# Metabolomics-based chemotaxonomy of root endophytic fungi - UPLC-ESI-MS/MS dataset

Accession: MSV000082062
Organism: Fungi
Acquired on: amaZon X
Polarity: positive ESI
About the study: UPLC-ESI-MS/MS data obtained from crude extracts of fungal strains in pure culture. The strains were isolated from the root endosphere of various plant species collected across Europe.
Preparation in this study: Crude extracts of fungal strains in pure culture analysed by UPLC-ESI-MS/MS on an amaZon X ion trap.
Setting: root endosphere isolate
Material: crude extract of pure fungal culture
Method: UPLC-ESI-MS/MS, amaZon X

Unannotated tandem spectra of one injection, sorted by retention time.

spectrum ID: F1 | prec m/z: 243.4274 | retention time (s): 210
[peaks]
ion 103.9594: 12 / ion 105.1296: 10 / ion 119.1155: 14 / ion 123.1131: 45 / ion 133.0844: 26 / ion 138.0843: 10 / ion 158.8964: 11 / ion 159.1445: 12
ion 169.0739: 37 / ion 175.1465: 12 / ion 183.1362: 20 / ion 186.1111: 26 / ion 186.9520: 13 / ion 187.1585: 29 / ion 188.9593: 25 / ion 197.1242: 100
ion 199.1585: 20 / ion 199.9814: 12 / ion 215.0705: 44 / ion 223.1779: 10 / ion 224.0699: 16 / ion 225.0245: 24

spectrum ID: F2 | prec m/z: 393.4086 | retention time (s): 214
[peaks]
ion 216.0557: 42 / ion 217.0676: 5 / ion 268.1246: 2 / ion 300.0607: 100 / ion 301.0514: 18 / ion 302.1257: 3 / ion 333.1026: 7 / ion 333.9966: 2
ion 343.0759: 9 / ion 344.0005: 2 / ion 357.0670: 2 / ion 361.0633: 26 / ion 362.0467: 3 / ion 375.1143: 40 / ion 376.0653: 6

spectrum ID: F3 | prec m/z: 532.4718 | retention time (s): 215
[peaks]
ion 271.0417: 28 / ion 299.0938: 40 / ion 302.1584: 47 / ion 303.8999: 42 / ion 322.1824: 95 / ion 336.1125: 38 / ion 337.0155: 33 / ion 352.9945: 52
ion 364.0934: 32 / ion 391.0925: 27 / ion 450.1718: 26 / ion 463.0722: 28 / ion 481.0182: 32 / ion 493.0361: 27 / ion 493.9185: 28 / ion 496.0649: 56
ion 497.0818: 39 / ion 497.9729: 26 / ion 513.1602: 83 / ion 513.8638: 52 / ion 514.2162: 51 / ion 516.2103: 100

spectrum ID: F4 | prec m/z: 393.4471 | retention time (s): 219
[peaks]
ion 151.0116: 13 / ion 180.1362: 19 / ion 216.0441: 62 / ion 251.0172: 76 / ion 268.0952: 20 / ion 300.0763: 100 / ion 301.0148: 27 / ion 312.0998: 16
ion 333.0069: 28 / ion 334.0011: 17 / ion 348.2141: 18 / ion 357.2284: 13 / ion 359.0683: 87 / ion 361.0440: 45 / ion 362.0305: 18 / ion 369.9719: 14
ion 371.9919: 14 / ion 373.9550: 27 / ion 374.2269: 25 / ion 375.0830: 88 / ion 376.1247: 30 / ion 377.0462: 49

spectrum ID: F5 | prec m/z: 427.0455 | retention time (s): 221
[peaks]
ion 185.0427: 10 / ion 196.1160: 9 / ion 203.0529: 5 / ion 213.9435: 8 / ion 214.9893: 100 / ion 215.9690: 8 / ion 301.0016: 6 / ion 315.9214: 7
ion 328.0845: 7 / ion 338.0868: 8 / ion 352.3660: 5 / ion 365.0612: 10 / ion 369.0937: 11 / ion 371.1327: 28 / ion 380.1848: 5 / ion 380.9169: 7
ion 391.0983: 11 / ion 395.0378: 7 / ion 407.0561: 20 / ion 408.0977: 15 / ion 409.0566: 21 / ion 410.0774: 21

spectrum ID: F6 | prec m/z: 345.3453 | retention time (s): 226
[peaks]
ion 169.1049: 12 / ion 285.0797: 2 / ion 302.0973: 2 / ion 313.0450: 100 / ion 314.0480: 17 / ion 326.0380: 2 / ion 327.0913: 12 / ion 328.0213: 6

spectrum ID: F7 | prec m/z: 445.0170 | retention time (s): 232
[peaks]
ion 133.0633: 100 / ion 145.0768: 37 / ion 177.0149: 58 / ion 195.0691: 50 / ion 215.0560: 38 / ion 231.0729: 25 / ion 238.9621: 42 / ion 243.1004: 36
ion 251.0513: 40 / ion 295.0114: 66 / ion 339.1199: 31 / ion 347.0342: 31 / ion 357.1401: 75 / ion 385.0029: 32 / ion 401.2093: 98 / ion 410.1178: 37
ion 413.0081: 25 / ion 421.8726: 24 / ion 425.1505: 31 / ion 426.1973: 40 / ion 427.1217: 73 / ion 428.0681: 26

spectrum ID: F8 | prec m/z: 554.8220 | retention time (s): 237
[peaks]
ion 433.9868: 3 / ion 435.0097: 2 / ion 437.9560: 19 / ion 438.8648: 4 / ion 478.0163: 9 / ion 479.1055: 5 / ion 492.0207: 6 / ion 492.9590: 3
ion 494.0768: 2 / ion 495.0618: 6 / ion 495.9797: 100 / ion 496.9831: 37 / ion 497.9431: 5 / ion 499.0056: 2 / ion 518.0004: 2 / ion 536.0242: 12
ion 537.0428: 4

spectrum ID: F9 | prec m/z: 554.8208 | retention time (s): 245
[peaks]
ion 344.0973: 11 / ion 397.1346: 10 / ion 425.0222: 13 / ion 435.9488: 14 / ion 465.1071: 16 / ion 472.1662: 14 / ion 477.9477: 11 / ion 493.9128: 13
ion 496.0132: 57 / ion 496.9986: 30 / ion 497.1781: 14 / ion 497.9768: 100 / ion 499.0369: 24 / ion 510.1351: 12 / ion 512.2176: 17 / ion 518.9895: 12
ion 520.0014: 17 / ion 535.1050: 41 / ion 535.2875: 12 / ion 536.1066: 41 / ion 537.1176: 43 / ion 538.0580: 21

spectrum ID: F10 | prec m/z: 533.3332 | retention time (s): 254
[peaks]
ion 177.0567: 79 / ion 189.0873: 34 / ion 195.0692: 30 / ion 215.0535: 40 / ion 221.0481: 30 / ion 233.0816: 36 / ion 239.1185: 51 / ion 259.1161: 23
ion 280.8675: 25 / ion 283.0984: 62 / ion 295.0591: 38 / ion 302.1362: 38 / ion 327.1226: 37 / ion 383.2509: 31 / ion 441.2014: 24 / ion 445.2510: 54
ion 446.2281: 29 / ion 489.1544: 100 / ion 490.1089: 24 / ion 497.1700: 22 / ion 515.1581: 58 / ion 516.1527: 34

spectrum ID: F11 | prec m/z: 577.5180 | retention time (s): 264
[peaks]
ion 177.0622: 100 / ion 188.9743: 33 / ion 215.0386: 56 / ion 239.0197: 54 / ion 240.1466: 37 / ion 259.0804: 41 / ion 283.1683: 55 / ion 327.0482: 52
ion 339.0641: 43 / ion 353.0672: 56 / ion 371.2333: 36 / ion 372.9595: 33 / ion 383.1227: 46 / ion 415.1374: 41 / ion 489.2665: 68 / ion 515.1149: 39
ion 533.2913: 75 / ion 545.0339: 35 / ion 558.3013: 80 / ion 559.1702: 94 / ion 560.1387: 73 / ion 561.1224: 68

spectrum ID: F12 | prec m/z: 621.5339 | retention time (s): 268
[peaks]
ion 171.0331: 21 / ion 177.0271: 41 / ion 189.0594: 25 / ion 214.9126: 25 / ion 219.7423: 23 / ion 239.0936: 71 / ion 251.0679: 21 / ion 265.1385: 22
ion 283.1012: 28 / ion 327.0088: 22 / ion 360.0242: 34 / ion 383.2171: 59 / ion 427.1568: 81 / ion 488.0628: 23 / ion 515.1729: 21 / ion 533.2056: 89
ion 571.9608: 25 / ion 577.2227: 100 / ion 602.1772: 32 / ion 602.9308: 21 / ion 603.1549: 20 / ion 604.1586: 41
